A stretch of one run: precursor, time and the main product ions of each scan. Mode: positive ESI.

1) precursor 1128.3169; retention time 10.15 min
207.032 (2), 221.085 (10), 225.042 (1), 239.095 (1), 281.051 (12), 295.104 (7), 299.062 (3), 341.018 (7), 355.070 (27), 359.028 (2), 369.122 (5), 415.037 (4), 429.088 (31), 489.054 (2), 503.107 (17), 577.126 (6), 651.144 (4), 873.202 (1), 1095.255 (2), 1111.290 (15), 1124.675 (3), 1128.311 (100)

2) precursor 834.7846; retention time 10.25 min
535.471 (89), 537.487 (81), 547.472 (15), 549.487 (51), 561.487 (100), 563.502 (65), 575.503 (94), 577.519 (8), 589.518 (36), 603.536 (7), 817.729 (6)

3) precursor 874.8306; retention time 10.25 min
263.237 (6), 264.241 (5), 573.486 (12), 574.490 (39), 575.498 (72), 576.504 (100), 577.507 (100), 578.519 (19), 579.523 (20), 599.502 (31), 600.505 (83), 601.508 (90), 602.521 (28), 603.524 (33), 839.737 (13), 857.747 (90), 871.963 (7)

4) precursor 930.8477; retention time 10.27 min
74.099 (1), 88.114 (5), 102.129 (26), 895.858 (2), 913.737 (1), 930.843 (100)

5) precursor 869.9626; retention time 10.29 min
250.259 (16), 523.456 (14), 554.510 (19), 570.554 (31), 572.571 (35), 572.607 (41), 782.564 (100), 852.793 (6)

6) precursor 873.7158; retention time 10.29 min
261.222 (7), 263.238 (6), 313.274 (5), 573.487 (34), 574.490 (55), 575.501 (77), 576.504 (100), 577.518 (34), 578.521 (56), 599.502 (67), 600.505 (96), 601.519 (15), 602.521 (32), 838.734 (13), 856.744 (79), 870.963 (7)

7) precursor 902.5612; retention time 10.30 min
575.499 (6), 597.862 (100), 598.867 (8), 599.500 (14), 600.506 (7), 601.514 (31), 602.513 (22), 603.525 (29), 604.528 (17), 605.531 (9), 613.892 (53), 614.894 (4), 625.510 (5), 881.758 (7), 884.766 (8), 885.760 (9)

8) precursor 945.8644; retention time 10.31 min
88.113 (9), 89.117 (3), 102.129 (19), 103.131 (2), 601.523 (1), 634.590 (1), 646.446 (1), 665.443 (1), 877.727 (4), 910.854 (1), 927.714 (1), 927.742 (2), 928.868 (2), 945.855 (100)

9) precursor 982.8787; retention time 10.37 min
102.129 (38), 965.729 (5), 982.876 (100)

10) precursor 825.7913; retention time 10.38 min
523.468 (21), 524.472 (39), 525.475 (63), 526.478 (51), 549.484 (20), 550.490 (48), 551.494 (100), 552.497 (92), 553.510 (20), 554.512 (15), 577.514 (13), 578.519 (28), 579.524 (50), 580.526 (51), 808.744 (5)

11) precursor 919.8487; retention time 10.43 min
88.114 (7), 613.890 (49), 614.894 (100), 615.898 (7), 919.850 (22)

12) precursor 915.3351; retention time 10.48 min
609.866 (7), 610.872 (65), 611.879 (67), 612.884 (45), 613.890 (17), 915.329 (100)

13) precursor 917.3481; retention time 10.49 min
611.878 (17), 612.883 (100), 613.890 (74), 614.894 (10), 917.340 (92)

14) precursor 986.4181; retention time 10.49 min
88.114 (19), 89.117 (1), 102.129 (8), 103.132 (1), 611.874 (1), 612.879 (3), 613.891 (2), 983.253 (1), 986.413 (100)

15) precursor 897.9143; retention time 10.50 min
252.270 (4), 265.273 (6), 575.500 (13), 576.514 (4), 598.587 (15), 598.613 (4), 599.494 (12), 600.516 (14), 600.610 (14), 600.643 (4), 601.534 (10), 615.632 (4), 623.515 (5), 810.613 (9), 879.742 (100), 880.755 (5), 880.841 (8)

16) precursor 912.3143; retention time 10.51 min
606.850 (2), 607.854 (21), 608.861 (27), 609.867 (23), 610.873 (13), 611.880 (11), 612.886 (6), 613.892 (4), 894.847 (1), 912.314 (100)

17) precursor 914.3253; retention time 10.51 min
608.859 (3), 609.866 (33), 610.874 (35), 611.879 (28), 612.884 (16), 613.892 (6), 895.868 (7), 914.328 (100)

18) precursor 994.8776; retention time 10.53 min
88.114 (17), 111.089 (1), 112.049 (1), 551.501 (1), 589.502 (3), 590.520 (2), 592.547 (2), 601.507 (1), 602.511 (1), 603.530 (2), 666.529 (1), 934.711 (2), 959.520 (1), 977.684 (4), 977.722 (1), 977.785 (4), 977.821 (6), 977.914 (4), 994.876 (100)

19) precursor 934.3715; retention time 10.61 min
102.129 (7), 612.893 (3), 613.891 (24), 628.918 (3), 629.923 (47), 630.916 (5), 931.760 (6), 934.382 (100)

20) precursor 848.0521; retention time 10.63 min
548.492 (19), 551.499 (100), 576.500 (24)

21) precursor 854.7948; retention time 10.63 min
551.498 (4), 552.505 (7), 553.507 (12), 554.511 (17), 555.515 (9), 578.522 (8), 579.524 (19), 580.527 (28), 581.531 (19), 609.565 (1), 696.567 (2), 837.776 (2), 854.796 (100)

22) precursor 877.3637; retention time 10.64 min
575.503 (8), 577.517 (100), 578.523 (10), 579.533 (6), 603.532 (78), 604.540 (6)

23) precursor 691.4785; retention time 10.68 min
369.352 (79), 370.355 (100)

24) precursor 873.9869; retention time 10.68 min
252.267 (11), 337.273 (14), 573.483 (33), 574.493 (28), 574.517 (7), 574.596 (42), 574.611 (13), 574.714 (5), 575.501 (63), 576.506 (100), 576.551 (7), 599.474 (11), 599.508 (31), 600.475 (5), 600.503 (74), 600.548 (5), 600.613 (17), 601.526 (5), 602.527 (17), 856.726 (12), 856.831 (25)

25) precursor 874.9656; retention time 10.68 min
575.503 (100), 575.598 (6), 577.518 (84), 601.518 (95), 603.540 (13), 857.768 (12)

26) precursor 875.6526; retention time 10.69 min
271.259 (5), 574.484 (5), 575.507 (55), 576.502 (74), 576.522 (45), 577.519 (100), 578.519 (63), 578.555 (11), 601.527 (52), 602.519 (62), 602.545 (22), 603.530 (44), 603.561 (8), 603.585 (8), 604.537 (5), 605.555 (13), 858.738 (9), 858.899 (9)

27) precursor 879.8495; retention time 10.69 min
576.508 (7), 577.514 (25), 578.518 (69), 579.525 (100), 580.530 (85), 581.540 (14), 582.542 (11), 603.534 (7), 604.536 (31), 605.540 (71), 606.544 (66), 862.782 (7)

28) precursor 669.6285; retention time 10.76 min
369.351 (23), 370.354 (80), 371.358 (100), 372.361 (44), 669.627 (60)

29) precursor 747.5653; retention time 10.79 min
147.116 (2), 161.134 (1), 175.149 (1), 319.195 (21), 337.204 (4), 369.352 (27), 379.216 (11), 747.559 (100)

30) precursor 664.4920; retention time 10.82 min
175.145 (5), 369.353 (100), 629.527 (5), 629.557 (4), 647.534 (13), 647.553 (15), 664.497 (7)

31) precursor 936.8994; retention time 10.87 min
88.113 (25), 102.128 (3), 653.546 (1), 654.549 (2), 933.781 (1), 936.886 (100)

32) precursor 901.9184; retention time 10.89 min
252.272 (9), 263.234 (5), 599.503 (10), 600.511 (11), 600.614 (6), 600.654 (8), 601.516 (21), 602.526 (100), 602.605 (19), 602.628 (70), 603.529 (23), 604.518 (7), 604.542 (47), 884.754 (19), 884.782 (12), 884.809 (5), 884.870 (53), 884.911 (9), 885.765 (26), 885.800 (5), 901.923 (5)

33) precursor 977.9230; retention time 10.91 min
88.115 (13), 89.117 (2), 102.126 (5), 129.104 (5), 580.535 (3), 606.557 (2), 607.566 (2), 609.625 (3), 633.581 (2), 871.776 (31), 871.805 (12), 909.783 (2), 917.755 (3), 918.846 (5), 942.591 (3), 959.920 (2), 962.777 (2), 977.926 (100)

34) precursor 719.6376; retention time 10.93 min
369.352 (70), 370.356 (36), 397.381 (5), 398.382 (5), 719.635 (100)

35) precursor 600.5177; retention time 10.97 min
88.116 (4), 102.128 (25), 127.107 (4), 155.143 (8), 327.257 (19), 355.284 (7), 383.312 (14), 411.346 (30), 415.261 (2), 439.377 (45), 439.408 (2), 600.514 (100)

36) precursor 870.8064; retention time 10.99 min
369.354 (13), 370.359 (4), 549.500 (7), 573.486 (14), 575.505 (8), 579.524 (6), 579.543 (4), 580.538 (30), 581.539 (81), 582.540 (100), 583.546 (63), 599.497 (5), 750.578 (20)

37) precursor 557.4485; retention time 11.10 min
59.063 (16), 88.115 (1), 479.248 (8), 557.451 (100)

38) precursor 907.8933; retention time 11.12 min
577.520 (7), 578.522 (11), 605.550 (51), 606.553 (100), 607.565 (30), 608.569 (59), 633.582 (7), 634.585 (17)

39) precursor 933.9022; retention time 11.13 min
575.502 (17), 576.507 (25), 577.522 (5), 578.521 (8), 603.535 (29), 604.539 (54), 605.551 (9), 606.554 (18), 631.565 (16), 632.568 (39), 633.580 (49), 634.585 (100), 635.598 (15), 636.599 (36), 659.596 (17), 660.599 (38), 662.614 (4), 916.841 (7)

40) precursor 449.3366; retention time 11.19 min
59.063 (96), 102.131 (6), 449.340 (100)

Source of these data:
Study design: Human vitreous was collected during surgery from patients with different eye diseases and profiled for amino acids and lipids. The design compares diagnosis groups: epiretinal membrane, proliferative diabetic retinopathy and retinal detachment. No treatments were applied.
Method: positive mode
Run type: pooled QC
Dataset: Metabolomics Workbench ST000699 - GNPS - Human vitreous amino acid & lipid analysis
